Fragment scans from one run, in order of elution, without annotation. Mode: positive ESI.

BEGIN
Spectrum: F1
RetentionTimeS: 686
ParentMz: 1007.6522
133.0856 (1)
309.2773 (21)
310.2811 (7)
919.5834 (1)
920.0961 (2)
920.6097 (1)
928.5975 (2)
929.0978 (1)
930.1063 (1)
1003.7111 (3)
1004.2202 (3)
1005.1607 (2)
1005.6700 (2)
1007.6490 (100)
END

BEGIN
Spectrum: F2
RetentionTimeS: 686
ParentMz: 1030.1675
133.0860 (2)
309.2784 (16)
310.2841 (4)
525.2939 (1)
942.1138 (2)
942.6221 (1)
950.6203 (2)
951.1093 (2)
951.6122 (1)
1026.7426 (1)
1027.6978 (2)
1028.1627 (1)
1030.1652 (100)
END

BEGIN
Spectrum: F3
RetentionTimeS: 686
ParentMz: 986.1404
309.2772 (16)
310.2792 (3)
481.2651 (2)
906.5885 (2)
982.2061 (2)
982.7012 (1)
983.1730 (1)
984.1557 (1)
986.1380 (100)
END

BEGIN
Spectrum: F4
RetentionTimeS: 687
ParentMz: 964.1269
309.2769 (12)
310.2811 (5)
960.1356 (1)
960.6698 (3)
961.1549 (1)
961.6435 (2)
964.1234 (100)
END

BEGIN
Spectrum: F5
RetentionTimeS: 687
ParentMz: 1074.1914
133.0833 (6)
309.2773 (11)
310.2801 (3)
985.6342 (6)
986.1356 (24)
986.6367 (22)
987.1371 (9)
987.6601 (4)
994.6454 (4)
1074.1918 (100)
END

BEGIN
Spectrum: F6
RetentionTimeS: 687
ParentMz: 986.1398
89.0582 (1)
309.2775 (18)
310.2810 (3)
311.2815 (1)
525.2900 (1)
569.3157 (1)
898.0823 (1)
906.5897 (1)
982.2020 (1)
982.7186 (1)
983.6628 (1)
984.6158 (1)
986.1390 (100)
END

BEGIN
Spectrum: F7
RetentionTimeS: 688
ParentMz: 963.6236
133.0839 (1)
309.2774 (16)
310.2849 (3)
311.2831 (1)
657.4484 (1)
884.5776 (1)
885.0753 (1)
960.1993 (1)
960.3380 (2)
960.6662 (2)
960.9954 (1)
961.3351 (2)
963.6230 (100)
END

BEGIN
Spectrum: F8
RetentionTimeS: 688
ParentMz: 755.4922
307.2618 (4)
309.2776 (7)
752.8067 (5)
753.1397 (6)
753.4814 (3)
753.5123 (3)
753.8152 (3)
755.4916 (100)
END

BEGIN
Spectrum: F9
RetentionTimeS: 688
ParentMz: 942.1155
283.2610 (2)
309.2783 (14)
310.2820 (3)
337.1689 (1)
577.5200 (2)
603.5400 (3)
939.6420 (1)
942.1127 (100)
END

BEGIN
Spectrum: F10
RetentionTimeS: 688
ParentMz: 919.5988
309.2783 (16)
310.2827 (5)
577.5226 (3)
578.5306 (2)
599.4935 (2)
604.5387 (2)
915.9827 (3)
916.0936 (3)
916.6547 (3)
917.1643 (3)
917.6454 (2)
919.5979 (100)
END

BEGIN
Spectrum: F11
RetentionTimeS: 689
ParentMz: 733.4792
309.2779 (3)
731.5284 (2)
733.4780 (100)
END

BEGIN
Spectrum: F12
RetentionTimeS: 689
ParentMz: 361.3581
123.0901 (24)
124.0955 (4)
149.1068 (3)
359.2096 (4)
361.3575 (100)
END

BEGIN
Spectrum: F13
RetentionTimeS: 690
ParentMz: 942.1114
133.0828 (1)
309.2778 (14)
310.2829 (5)
577.5093 (1)
603.5383 (3)
604.5469 (1)
939.1255 (1)
939.6237 (1)
942.1116 (100)
END

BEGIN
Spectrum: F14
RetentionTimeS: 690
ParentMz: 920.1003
309.2781 (13)
310.2786 (4)
577.5114 (1)
578.5117 (1)
603.5308 (2)
917.6116 (1)
920.0991 (100)
END

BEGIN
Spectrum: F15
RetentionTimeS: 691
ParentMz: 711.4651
307.2669 (2)
309.2804 (3)
640.4985 (2)
709.1218 (2)
711.4648 (100)
END

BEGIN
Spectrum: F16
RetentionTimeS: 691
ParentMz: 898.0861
265.2542 (2)
309.2777 (9)
310.2843 (4)
323.2949 (2)
577.5164 (2)
841.5485 (2)
894.6456 (2)
896.1517 (2)
896.2764 (2)
898.0853 (100)
END

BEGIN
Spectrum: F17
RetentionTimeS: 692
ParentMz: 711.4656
309.2759 (2)
708.7875 (2)
711.4670 (100)
END

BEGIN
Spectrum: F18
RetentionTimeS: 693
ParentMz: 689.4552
307.2613 (3)
309.2818 (4)
686.4422 (6)
686.5444 (2)
687.4303 (2)
689.4521 (100)
END

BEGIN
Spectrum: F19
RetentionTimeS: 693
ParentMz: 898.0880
309.2791 (15)
310.2811 (2)
323.2982 (1)
894.6503 (1)
895.1721 (1)
895.7493 (1)
898.0849 (100)
END

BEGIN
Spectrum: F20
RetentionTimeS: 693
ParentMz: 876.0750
309.2780 (7)
310.2865 (2)
873.2595 (2)
873.8530 (3)
873.9371 (2)
876.0715 (100)
END

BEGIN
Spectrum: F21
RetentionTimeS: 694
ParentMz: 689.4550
309.2712 (3)
686.4424 (9)
687.4409 (3)
687.5587 (3)
689.4523 (100)
END

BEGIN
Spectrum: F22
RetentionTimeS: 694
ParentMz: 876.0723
309.2784 (8)
577.5184 (2)
872.6234 (2)
874.3464 (3)
876.0707 (100)
END

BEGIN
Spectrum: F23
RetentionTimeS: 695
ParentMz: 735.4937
309.2775 (7)
733.4782 (48)
733.9813 (35)
735.4951 (100)
END

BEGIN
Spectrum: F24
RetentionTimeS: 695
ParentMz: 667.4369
311.2933 (10)
667.4393 (100)
END

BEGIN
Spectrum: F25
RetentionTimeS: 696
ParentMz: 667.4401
283.2657 (4)
311.2940 (10)
312.2985 (4)
665.5231 (4)
667.4393 (100)
END

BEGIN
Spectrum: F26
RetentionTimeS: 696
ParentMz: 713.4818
711.4626 (22)
711.5611 (3)
711.9667 (33)
713.4846 (100)
END

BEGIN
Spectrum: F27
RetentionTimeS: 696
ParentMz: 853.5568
309.2776 (12)
851.5885 (3)
853.5569 (100)
END

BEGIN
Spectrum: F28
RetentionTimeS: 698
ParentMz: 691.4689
307.2616 (3)
309.2792 (4)
689.4552 (30)
689.5296 (3)
689.9579 (21)
691.4689 (100)
END

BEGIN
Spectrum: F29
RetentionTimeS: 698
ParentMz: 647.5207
369.3009 (5)
383.3105 (10)
391.2811 (8)
537.4908 (8)
538.4913 (4)
559.4699 (6)
645.4275 (52)
645.4969 (5)
645.9305 (38)
647.5200 (100)
END

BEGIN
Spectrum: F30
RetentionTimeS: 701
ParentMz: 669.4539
309.2776 (4)
311.2950 (13)
369.3006 (3)
391.2875 (3)
563.5103 (3)
667.3925 (4)
667.4383 (13)
667.7789 (4)
667.9386 (5)
669.4546 (100)
END

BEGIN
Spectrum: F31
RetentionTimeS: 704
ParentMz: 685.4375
683.4607 (1)
685.4351 (100)
END

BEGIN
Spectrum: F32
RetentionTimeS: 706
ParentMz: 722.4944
439.2040 (5)
440.2061 (1)
495.2660 (24)
496.2703 (8)
497.2755 (1)
551.3284 (32)
552.3312 (13)
553.3389 (2)
607.3914 (34)
608.3958 (14)
609.3970 (2)
663.4550 (27)
664.4594 (12)
665.4606 (3)
685.4366 (100)
686.4404 (26)
687.4426 (1)
END

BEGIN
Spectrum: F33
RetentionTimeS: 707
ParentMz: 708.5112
439.2035 (12)
440.2064 (5)
495.2656 (67)
496.2678 (19)
497.2692 (3)
551.3287 (93)
552.3314 (34)
553.3317 (10)
607.3901 (99)
608.3964 (43)
609.3970 (9)
663.4541 (100)
664.4563 (40)
665.4543 (9)
687.4808 (3)
708.5089 (3)
END

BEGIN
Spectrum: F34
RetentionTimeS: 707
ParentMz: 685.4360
685.4363 (100)
END

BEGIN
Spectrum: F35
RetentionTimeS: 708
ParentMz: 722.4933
439.2038 (5)
440.2069 (1)
495.2662 (26)
496.2688 (9)
497.2726 (2)
551.3287 (32)
552.3311 (12)
553.3362 (2)
607.3921 (30)
608.3943 (13)
609.3974 (2)
663.4548 (23)
664.4573 (12)
665.4603 (2)
685.4361 (100)
686.4391 (24)
687.4420 (1)
END

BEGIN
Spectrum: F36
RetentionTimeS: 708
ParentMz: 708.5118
363.1765 (3)
439.2032 (17)
440.2097 (7)
495.2672 (79)
496.2689 (26)
497.2731 (6)
551.2247 (2)
551.3290 (98)
552.3333 (40)
553.3332 (5)
607.3917 (100)
608.3944 (49)
609.3975 (8)
663.4544 (78)
664.4565 (41)
665.4653 (11)
705.5094 (2)
708.5120 (4)
END

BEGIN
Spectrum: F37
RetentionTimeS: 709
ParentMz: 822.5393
309.2779 (10)
310.2822 (5)
820.5502 (2)
822.5417 (100)
END

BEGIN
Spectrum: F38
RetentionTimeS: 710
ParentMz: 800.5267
309.2780 (13)
310.2859 (3)
797.6263 (2)
800.5255 (100)
END

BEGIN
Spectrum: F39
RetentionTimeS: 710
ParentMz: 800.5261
309.2785 (14)
310.2812 (4)
797.6146 (1)
798.6103 (1)
800.5266 (100)
END

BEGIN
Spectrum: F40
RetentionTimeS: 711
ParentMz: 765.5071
101.0701 (29)
283.2602 (6)
309.2788 (5)
623.4999 (5)
762.6388 (5)
765.5060 (100)
END

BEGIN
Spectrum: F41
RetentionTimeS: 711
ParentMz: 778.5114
184.0738 (2)
309.2797 (8)
310.2801 (3)
776.5358 (2)
778.5124 (100)
END

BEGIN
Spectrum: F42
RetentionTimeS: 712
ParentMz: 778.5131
309.2771 (10)
310.2811 (3)
766.6266 (1)
776.0293 (1)
776.5444 (1)
778.5130 (100)
END

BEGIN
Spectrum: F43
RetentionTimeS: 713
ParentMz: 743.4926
283.2647 (4)
309.2794 (6)
551.3320 (4)
743.4916 (100)
END

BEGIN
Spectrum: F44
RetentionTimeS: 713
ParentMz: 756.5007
309.2780 (8)
310.2813 (2)
753.4927 (2)
754.5161 (2)
756.4983 (100)
END

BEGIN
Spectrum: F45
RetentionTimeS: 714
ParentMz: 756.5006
309.2774 (7)
310.2800 (2)
754.5342 (1)
756.4988 (100)
END

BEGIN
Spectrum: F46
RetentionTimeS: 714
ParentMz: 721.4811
283.2616 (4)
309.2744 (6)
495.2628 (4)
551.3257 (8)
552.3204 (3)
607.3925 (9)
608.3907 (2)
663.4481 (7)
664.4589 (2)
685.4370 (9)
719.4811 (2)
721.4775 (100)
END

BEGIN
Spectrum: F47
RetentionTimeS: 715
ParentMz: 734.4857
309.2784 (6)
310.2827 (2)
732.5023 (2)
734.4853 (100)
END

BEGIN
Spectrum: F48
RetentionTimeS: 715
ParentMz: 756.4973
309.2778 (8)
310.2814 (2)
756.4989 (100)
END

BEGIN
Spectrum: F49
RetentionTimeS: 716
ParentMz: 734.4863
309.2788 (8)
310.2823 (1)
734.4874 (100)
END

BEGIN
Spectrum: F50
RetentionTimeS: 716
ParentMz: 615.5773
613.4302 (4)
615.5803 (100)
END

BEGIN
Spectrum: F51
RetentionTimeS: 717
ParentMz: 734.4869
309.2776 (7)
310.2810 (2)
734.4861 (100)
END

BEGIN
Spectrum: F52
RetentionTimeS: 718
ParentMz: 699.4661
699.4641 (100)
699.5585 (4)
END

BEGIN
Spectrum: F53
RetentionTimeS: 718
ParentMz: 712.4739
309.2781 (5)
310.2790 (1)
551.3283 (1)
641.5128 (1)
712.4749 (100)
END

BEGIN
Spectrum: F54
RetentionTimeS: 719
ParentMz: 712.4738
309.2776 (5)
310.2803 (1)
712.4742 (100)
END

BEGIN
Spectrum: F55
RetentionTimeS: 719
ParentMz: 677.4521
309.2762 (3)
675.5249 (3)
677.4530 (100)
END

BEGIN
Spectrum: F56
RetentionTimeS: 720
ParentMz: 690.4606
309.2780 (5)
310.2796 (1)
687.4438 (2)
688.4805 (1)
690.4600 (100)
END

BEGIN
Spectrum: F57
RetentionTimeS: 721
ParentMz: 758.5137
309.2773 (8)
755.6089 (2)
756.4987 (29)
757.0035 (32)
758.5160 (100)
END

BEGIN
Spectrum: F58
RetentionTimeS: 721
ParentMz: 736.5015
309.2771 (10)
310.2802 (2)
734.4858 (22)
734.9886 (16)
736.5022 (100)
END

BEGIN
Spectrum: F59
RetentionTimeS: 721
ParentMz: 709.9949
309.2788 (100)
641.5079 (34)
END

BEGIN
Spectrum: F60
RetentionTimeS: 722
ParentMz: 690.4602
309.2767 (4)
310.2785 (1)
687.4493 (1)
690.4602 (100)
END

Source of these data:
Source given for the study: food metagenome
Mass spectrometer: maXis
Study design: Untargeted LC-MS/MS metabolomics of a plate of diverse food items from the Global FoodOmics project. Samples are different foods extracted with ethanol, with solvent blanks and standard mixes run between them.
Preparation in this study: Standard ethanol extraction of food; C18 reversed-phase UHPLC; Bruker maXis Impact qTOF, positive polarity LC-MS/MS.
Extract: ethanol
Method: C18 UHPLC, positive mode, maXis Impact
Material: Primo Taglio Roasted Turkey Breast
Data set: GFOP - Food - plate25 complex mixed
Keywords: GFOP, Food, complex
